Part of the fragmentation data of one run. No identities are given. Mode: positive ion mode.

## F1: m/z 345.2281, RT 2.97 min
m/z|intensidade (%)
81.0702|100.0
86.0967|67.3
93.0701|69.2
95.0857|84.3
97.0651|92.4
99.0807|47.5
105.0702|51.7
107.0859|70.6
109.1016|49.5
119.0860|59.1
121.1017|72.9
131.0862|48.3
133.1019|59.9
145.1017|51.6
275.2011|56.3
291.1962|68.5
293.2119|53.7
327.0985|73.4

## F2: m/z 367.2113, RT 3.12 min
m/z|intensidade (%)
81.0702|15.8
84.0811|9.0
86.0967|18.2
93.0701|9.4
95.0858|12.0
105.0702|9.6
107.0859|12.6
109.0652|8.5
109.1017|9.6
119.0861|9.5
120.0813|8.7
121.1017|9.7
123.0809|8.3
131.0861|8.7
133.1018|10.6
137.0968|12.6
145.1018|8.9
367.2099|100.0

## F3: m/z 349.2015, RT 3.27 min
m/z|intensidade (%)
81.0702|88.6
93.0701|67.5
95.0858|75.3
107.0859|69.3
109.0652|65.4
109.1016|100.0
121.0654|54.3
121.1018|71.6
145.1018|60.2
147.1175|80.2
148.0764|88.6
151.1123|58.0
161.0965|64.7
165.1279|64.8
285.1855|90.5
303.1962|63.9
331.1909|87.6
349.2005|91.7

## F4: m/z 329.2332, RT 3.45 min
m/z|intensidade (%)
67.0547|72.3
79.0546|54.1
81.0702|100.0
82.0655|61.4
91.0544|57.0
93.0702|96.8
95.0858|89.7
105.0703|45.6
107.0859|84.8
109.1017|68.4
119.0861|49.2
121.1017|81.5
133.1018|58.9
267.1749|98.3
275.2011|63.3
277.2168|55.4
285.1855|59.7
294.2435|81.0

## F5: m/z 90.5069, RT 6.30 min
m/z|intensidade (%)
64.9972|5.7
65.9150|5.3
72.0811|100.0
73.0845|6.0

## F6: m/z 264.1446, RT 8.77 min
m/z|intensidade (%)
84.9599|10.0
87.0442|4.1
95.0857|4.4
97.0649|4.8
104.9611|3.5
122.0719|100.0
144.0485|8.6
168.0663|4.8
172.9528|22.2
215.0007|4.8
219.1127|5.3
227.9968|4.4
242.8912|5.1
254.7480|5.2

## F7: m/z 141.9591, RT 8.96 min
m/z|intensidade (%)
56.9654|8.1
70.0130|17.6
79.0182|100.0
84.9599|9.1
88.0233|46.5
97.0286|2.1
120.0240|5.0

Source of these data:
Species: Mus musculus
MS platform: Q-Exactive
Material: feces
Project: assorted dataset
Tags: hypoxia atherosclerosis sleep apnea
